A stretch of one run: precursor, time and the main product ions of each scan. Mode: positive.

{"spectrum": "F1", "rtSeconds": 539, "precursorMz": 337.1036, "productMz": [337.1081, 300.8033, 321.3143, 288.8538, 107.9639, 191.0342, 267.0960, 268.8467, 191.1772, 334.1614, 182.9449, 105.0670, 198.8610, 319.3006, 225.2191], "h": [100, 40, 38, 36, 33, 33, 33, 32, 29, 29, 27, 25, 25, 23, 19]}

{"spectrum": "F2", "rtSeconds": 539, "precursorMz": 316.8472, "productMz": [132.9924, 184.8887, 134.8627, 228.8975, 158.9640, 315.1852, 90.9799, 150.9275, 185.8983, 271.2314, 292.8441, 274.2781], "h": [100, 97, 81, 65, 63, 62, 60, 51, 51, 50, 28, 9]}

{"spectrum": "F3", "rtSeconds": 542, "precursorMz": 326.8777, "productMz": [158.9643, 90.9761, 90.9969, 140.9577, 184.8899, 302.9307, 122.9951, 185.0643, 132.9831, 125.1318, 161.0182, 209.9182, 311.1581, 280.1827, 191.1056, 245.8781, 133.0680, 212.8720, 192.8767, 306.7973, 207.2367], "h": [100, 57, 35, 35, 35, 32, 31, 31, 28, 27, 26, 26, 26, 25, 22, 20, 20, 19, 18, 17, 6]}

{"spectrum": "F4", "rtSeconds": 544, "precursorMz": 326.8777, "productMz": [158.9637, 90.9753, 200.9520, 275.2598, 278.8499, 194.9944, 280.9118, 91.9761, 155.1126, 279.8965, 283.1720, 320.0752, 227.1023, 91.0424, 261.8972, 279.9597], "h": [100, 50, 48, 48, 44, 43, 37, 30, 28, 26, 24, 24, 22, 19, 19, 10]}

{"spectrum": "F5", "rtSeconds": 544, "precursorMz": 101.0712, "productMz": [101.0709, 84.4350], "h": [100, 35]}

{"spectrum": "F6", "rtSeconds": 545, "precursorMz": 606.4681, "productMz": [115.1131, 298.7404, 214.1492, 307.2441, 173.1532, 404.0858, 269.7201, 417.2951, 175.1336, 534.9027, 76.0730, 231.1952, 301.9178, 441.2950, 604.4756, 115.0754, 81.0304, 185.1346, 262.2030, 519.7657, 174.9490, 190.9078], "h": [100, 76, 75, 75, 52, 45, 45, 41, 41, 40, 40, 40, 40, 40, 39, 38, 38, 38, 38, 38, 36, 36]}

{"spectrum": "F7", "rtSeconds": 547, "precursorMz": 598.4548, "productMz": [173.1523, 117.0915, 212.1823, 231.1979, 272.1946, 116.1152, 596.4916, 174.9963, 287.8174, 483.3761, 241.1289, 233.1811, 467.7659, 133.0863, 395.8880, 394.8800, 506.5625, 596.4236, 151.1473, 429.2823, 552.7686, 214.1559], "h": [100, 72, 72, 59, 52, 38, 38, 37, 37, 37, 37, 35, 35, 34, 34, 30, 30, 30, 30, 30, 29, 28]}

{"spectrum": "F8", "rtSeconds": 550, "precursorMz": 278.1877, "productMz": [278.1905, 205.0989, 82.9426, 233.8990, 159.1119, 149.0237, 140.0670, 272.9168, 203.1392, 233.1335, 262.0969, 223.0910, 91.0500], "h": [100, 60, 53, 38, 36, 34, 29, 29, 27, 27, 24, 13, 8]}

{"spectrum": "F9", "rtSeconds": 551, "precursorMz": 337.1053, "productMz": [337.1028, 132.9854, 237.1081, 200.9491, 291.2437, 251.1269, 279.3082, 200.8646, 300.8065, 82.9438, 136.8181, 304.7324], "h": [100, 27, 25, 24, 22, 19, 18, 14, 12, 11, 3, 3]}

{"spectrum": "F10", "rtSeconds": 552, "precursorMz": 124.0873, "productMz": [124.0880, 119.0369], "h": [100, 14]}

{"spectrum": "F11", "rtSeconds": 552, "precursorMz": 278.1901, "productMz": [195.0388, 149.0211, 218.1023, 180.0897, 117.9614, 107.9679, 90.9779, 234.1450, 238.8744, 191.0807, 130.0740, 201.1069, 199.1103, 259.8967, 262.8889, 233.1453, 226.0339], "h": [100, 99, 96, 91, 88, 75, 72, 72, 70, 69, 60, 60, 58, 58, 40, 13, 10]}

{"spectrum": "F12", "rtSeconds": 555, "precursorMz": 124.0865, "productMz": [124.0862, 123.0950, 124.3128], "h": [100, 17, 4]}

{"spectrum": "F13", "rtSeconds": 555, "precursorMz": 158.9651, "productMz": [90.9763, 91.9802], "h": [100, 15]}

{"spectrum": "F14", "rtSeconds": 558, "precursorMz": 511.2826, "productMz": [142.9398, 160.9496, 283.1756, 385.7805, 203.1789, 174.9675, 101.9805, 184.8934, 216.9257, 459.7352, 169.9189, 236.2367, 493.3661, 178.9685, 508.7933, 266.8913, 280.8921, 173.0584, 378.8386, 315.8395, 496.4396, 377.3349], "h": [100, 48, 40, 27, 26, 24, 23, 23, 22, 22, 21, 21, 21, 20, 20, 19, 19, 19, 19, 18, 18, 18]}

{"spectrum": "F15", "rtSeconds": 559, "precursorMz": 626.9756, "productMz": [185.1320, 422.8609, 186.1613, 231.1973, 241.1970, 190.9024, 582.9032, 200.9540, 218.9242, 117.0893, 175.1286, 115.1138, 390.9635, 374.1714, 505.6505, 176.1317, 248.8641, 253.8848, 434.8816, 489.7802, 188.0266, 233.1851], "h": [100, 62, 60, 60, 57, 55, 54, 53, 50, 46, 46, 45, 45, 44, 43, 42, 42, 40, 40, 40, 39, 39]}

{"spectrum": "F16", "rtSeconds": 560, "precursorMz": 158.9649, "productMz": [90.9773, 135.9731, 87.0229, 91.0595, 114.9794], "h": [100, 36, 25, 11, 3]}

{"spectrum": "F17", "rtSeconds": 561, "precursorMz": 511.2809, "productMz": [142.9389, 493.3129, 90.9799, 306.8914, 158.9640, 342.7941, 259.9129, 343.3151, 177.1170, 184.8913, 203.0570, 216.9227, 342.8733, 493.4807, 160.9476, 492.4214, 296.8787, 442.8718, 491.4647, 218.9182, 365.7974, 262.1129], "h": [100, 19, 18, 15, 15, 14, 13, 13, 13, 13, 13, 13, 13, 13, 12, 12, 11, 11, 11, 11, 11, 10]}

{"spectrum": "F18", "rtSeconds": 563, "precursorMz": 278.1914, "productMz": [278.1947, 201.0483, 233.1291, 90.9743, 171.9803, 260.8597, 194.9894, 155.0808, 106.0721, 218.1076, 259.8942, 149.0288, 209.8985], "h": [100, 46, 44, 43, 43, 41, 38, 31, 31, 28, 23, 22, 18]}

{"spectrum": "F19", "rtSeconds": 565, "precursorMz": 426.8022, "productMz": [90.9781, 184.8862, 313.1782, 182.8994, 205.1390, 136.0938, 101.0570, 162.9058, 383.8078, 211.0924, 215.1786, 156.1396, 159.0469, 203.0261, 240.9009, 361.0306, 289.9092, 407.3057], "h": [100, 69, 47, 44, 42, 39, 38, 38, 37, 36, 34, 32, 31, 31, 29, 29, 24, 9]}

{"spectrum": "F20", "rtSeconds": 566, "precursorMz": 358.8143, "productMz": [208.9115, 120.9950, 357.2895, 105.0324, 357.2218, 216.1360, 163.9120, 80.9428, 222.9220, 163.0758, 190.8978, 357.1429, 254.8647, 209.1242, 191.8981, 315.7090, 209.9098], "h": [100, 65, 61, 57, 53, 52, 47, 44, 39, 38, 38, 35, 32, 28, 23, 19, 16]}

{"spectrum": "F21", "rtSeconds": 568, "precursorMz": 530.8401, "productMz": [511.2843, 158.9633, 297.1428, 296.8893, 90.9745, 142.9404, 528.4174, 118.9720, 227.9602, 282.8179, 318.8391, 460.7760, 380.8069, 209.1271, 192.9002, 238.0399, 228.8765, 384.7662, 431.3694, 190.0273, 364.7927, 358.8203], "h": [100, 51, 50, 39, 37, 37, 37, 35, 32, 32, 32, 32, 29, 29, 28, 28, 27, 26, 26, 26, 26, 25]}

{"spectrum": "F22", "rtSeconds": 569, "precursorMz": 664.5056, "productMz": [298.7361, 173.1494, 243.1737, 551.3347, 354.8920, 359.7507, 127.0829, 213.0229, 459.3217, 285.1627, 464.7526, 617.7834, 291.1218, 243.9431, 388.2950, 324.7835, 226.9541, 346.7825, 301.2240, 463.3694, 270.7110, 335.8459], "h": [100, 95, 71, 66, 65, 60, 56, 56, 56, 55, 54, 52, 51, 50, 50, 48, 47, 46, 45, 45, 44, 44]}

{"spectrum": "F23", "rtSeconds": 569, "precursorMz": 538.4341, "productMz": [282.2797, 184.8929, 276.8685, 400.8516, 88.0757, 184.9724, 283.2825, 536.6973, 402.4930, 247.0047, 299.3053, 133.9915, 267.0959, 302.8615, 277.0968, 80.9485, 280.2427, 281.2919, 336.9251, 400.2190, 190.8996, 283.1755], "h": [100, 54, 47, 44, 38, 38, 38, 37, 36, 36, 33, 30, 30, 30, 29, 28, 27, 27, 27, 27, 27, 26]}

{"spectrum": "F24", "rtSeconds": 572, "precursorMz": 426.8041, "productMz": [90.9766, 425.2805, 134.0216, 312.8231, 409.4229, 261.8592, 80.9465, 225.1031, 155.0684, 107.9682, 117.0910, 259.8942, 184.8916, 381.8825, 158.9673, 340.7826, 231.1258, 286.8441, 380.7801, 208.9864, 190.9027, 244.8495], "h": [100, 78, 71, 67, 66, 64, 62, 62, 58, 57, 57, 57, 53, 52, 51, 51, 46, 46, 45, 44, 43, 43]}

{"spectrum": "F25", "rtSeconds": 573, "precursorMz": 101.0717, "productMz": [101.0728, 77.5401], "h": [100, 24]}

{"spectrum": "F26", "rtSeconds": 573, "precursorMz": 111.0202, "productMz": [110.0145, 111.0595, 111.0239, 110.0687, 111.0742], "h": [100, 77, 68, 58, 53]}

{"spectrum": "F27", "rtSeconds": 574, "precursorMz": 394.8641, "productMz": [158.9649, 324.2828, 254.9061, 168.0354, 140.0720, 222.8866, 393.2944, 151.0939, 232.0091, 323.2705, 256.9606, 322.2509, 393.2187, 180.0928, 264.8594, 159.9684, 377.3239, 216.9319, 360.8721, 355.8108, 253.8820, 346.7868], "h": [100, 50, 48, 47, 46, 44, 44, 43, 41, 40, 39, 39, 39, 38, 37, 35, 34, 34, 34, 33, 31, 31]}

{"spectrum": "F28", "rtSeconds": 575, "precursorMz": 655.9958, "productMz": [173.1537, 226.9512, 241.2091, 115.1104, 87.0544, 243.1798, 384.1771, 301.1065, 269.7240, 342.8620, 179.1572, 332.8469, 318.8706, 133.0831, 158.9689, 490.6979, 242.8524, 254.9023, 330.2461, 113.0584, 174.1636, 329.2661], "h": [100, 57, 50, 48, 43, 43, 43, 42, 41, 40, 39, 39, 38, 37, 37, 37, 37, 36, 36, 35, 35, 34]}

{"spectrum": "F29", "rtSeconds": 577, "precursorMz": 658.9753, "productMz": [115.1107, 173.1540, 281.2487, 352.8112, 369.2731, 489.7696, 159.1370, 214.1562, 174.1690, 193.1419, 218.9271, 233.1760, 326.8828, 174.9333, 356.7746, 184.8822, 216.9315, 495.1559, 226.9437, 637.4094, 591.4146, 352.8914], "h": [100, 91, 52, 45, 45, 45, 44, 44, 43, 43, 43, 41, 39, 38, 38, 37, 37, 37, 36, 36, 36, 35]}

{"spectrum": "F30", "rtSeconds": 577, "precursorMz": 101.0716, "productMz": [101.0712], "h": [100]}

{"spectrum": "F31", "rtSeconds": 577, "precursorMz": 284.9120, "productMz": [216.9240, 222.9903, 82.9457, 148.9390, 252.1712, 182.8967, 80.9464, 218.9264, 228.8947, 113.0586, 269.9237, 217.8638, 172.0324, 215.8907, 240.8700, 147.8492, 281.9128, 260.8788, 159.0870], "h": [100, 44, 39, 38, 36, 34, 33, 33, 33, 32, 31, 30, 26, 25, 25, 23, 20, 10, 4]}

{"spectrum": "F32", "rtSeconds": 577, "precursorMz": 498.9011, "productMz": [158.9633, 184.8882, 226.9493, 120.9841, 303.8210, 185.8876, 165.9545, 252.8788, 294.9368, 450.8030, 182.8961, 328.8196, 320.8566, 87.9826, 347.7980, 240.8207, 255.2298, 282.8916, 479.3948, 171.2042, 285.8574, 362.9281], "h": [100, 79, 59, 42, 42, 36, 35, 35, 35, 35, 34, 34, 33, 32, 32, 32, 32, 32, 32, 28, 27, 27]}

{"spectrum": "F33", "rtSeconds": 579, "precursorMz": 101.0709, "productMz": [101.0703, 89.4374], "h": [100, 46]}

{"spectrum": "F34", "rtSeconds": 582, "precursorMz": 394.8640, "productMz": [226.9553, 158.9635, 90.9811, 190.9107, 77.0506, 390.7513, 132.9855, 227.9493, 195.1196, 256.9634, 242.0653, 322.2486, 200.9522, 358.2180, 224.0036, 393.2229, 228.8704, 282.8512, 323.2557, 225.8879, 372.1937], "h": [100, 66, 43, 33, 30, 27, 27, 24, 23, 21, 20, 19, 18, 18, 18, 15, 15, 13, 13, 11, 10]}

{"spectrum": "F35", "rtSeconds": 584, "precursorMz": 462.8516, "productMz": [226.9509, 326.8793, 158.9637, 183.2193, 90.9761, 294.9446, 253.1442, 82.9909, 121.9985, 227.9481, 216.9228, 176.9716, 314.8723, 447.3900, 345.0745, 447.4013, 395.9595, 200.9507, 449.3771, 184.0733, 331.0545, 284.8172], "h": [100, 72, 51, 42, 41, 37, 36, 32, 31, 31, 29, 26, 26, 26, 25, 25, 24, 23, 23, 23, 23, 22]}

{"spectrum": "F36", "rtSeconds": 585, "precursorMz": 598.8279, "productMz": [226.9535, 294.9434, 158.9615, 140.0647, 102.0668, 205.1075, 433.1505, 362.9347, 191.9256, 269.3098, 352.8019, 258.8865, 299.2573, 556.9693, 300.8240, 427.8751, 325.0489, 462.8692, 466.8423, 224.8791, 107.9660, 577.4304], "h": [100, 55, 35, 31, 29, 28, 28, 28, 27, 26, 26, 26, 25, 24, 24, 23, 23, 23, 23, 22, 21, 21]}

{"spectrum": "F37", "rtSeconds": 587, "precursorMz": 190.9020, "productMz": [185.9770, 190.8997, 148.9486, 114.0308], "h": [100, 75, 69, 9]}

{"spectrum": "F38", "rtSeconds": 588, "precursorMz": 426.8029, "productMz": [90.9792, 199.0069, 184.8914, 257.0304, 175.0306, 409.2857, 251.1209, 97.0998, 190.8995, 242.8485, 291.8381, 310.8359, 253.9071, 80.9518, 409.3138, 404.9338, 424.3912, 292.0657, 309.8378, 425.2804, 225.8730, 192.8382], "h": [100, 45, 40, 40, 39, 39, 37, 36, 36, 31, 30, 30, 28, 27, 27, 26, 26, 23, 22, 22, 19, 13]}

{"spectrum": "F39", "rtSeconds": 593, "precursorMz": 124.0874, "productMz": [124.0877, 105.9553], "h": [100, 6]}

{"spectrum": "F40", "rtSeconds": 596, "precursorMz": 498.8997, "productMz": [226.9522, 158.9648, 362.9240, 90.9747, 430.9122, 294.9418, 382.7755, 149.8547, 325.1739, 308.9248, 320.9363, 382.8378, 254.8705, 284.8101, 458.1292, 363.0723, 409.3052, 497.3741, 304.8503, 297.8246, 363.9857, 202.9379], "h": [100, 98, 93, 56, 44, 43, 31, 29, 25, 23, 23, 22, 21, 19, 19, 19, 19, 19, 17, 17, 17, 15]}

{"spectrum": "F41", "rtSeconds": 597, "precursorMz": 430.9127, "productMz": [226.9508, 362.9245, 158.9632, 280.9483, 90.9769, 194.0710, 80.9480, 217.0894, 296.8887, 211.9158, 227.9554, 412.7881, 228.9182, 158.9863, 382.8338, 220.8458, 183.8869, 200.0117, 232.7630, 255.8997, 389.8787], "h": [100, 34, 29, 27, 26, 26, 18, 17, 17, 14, 14, 14, 12, 11, 10, 9, 5, 4, 2, 2, 2]}

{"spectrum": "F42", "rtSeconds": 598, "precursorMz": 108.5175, "productMz": [98.0135, 106.0144, 87.0025, 90.9456, 97.0277, 97.9634, 97.0074, 105.0138, 106.8717, 86.0077, 96.0096, 77.9982, 88.0028, 89.9624, 100.0105, 100.0304, 98.8588], "h": [100, 47, 37, 33, 23, 23, 22, 21, 20, 20, 18, 17, 16, 16, 14, 14, 10]}

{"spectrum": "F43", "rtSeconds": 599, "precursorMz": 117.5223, "productMz": [99.9479, 103.0168, 86.9449, 100.0224, 100.9550, 102.9563, 98.9635, 99.9648, 113.9633, 90.9475, 114.9549, 82.0139], "h": [100, 61, 61, 59, 57, 55, 51, 50, 50, 42, 40, 36]}

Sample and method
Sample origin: Homo sapiens
MS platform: maXis
Material: skin swab, Armpit
Time: week 9
Treatment: personal products resumed
Clinical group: healthy
Method: C18 positive ESI, maXis Q-TOF
Data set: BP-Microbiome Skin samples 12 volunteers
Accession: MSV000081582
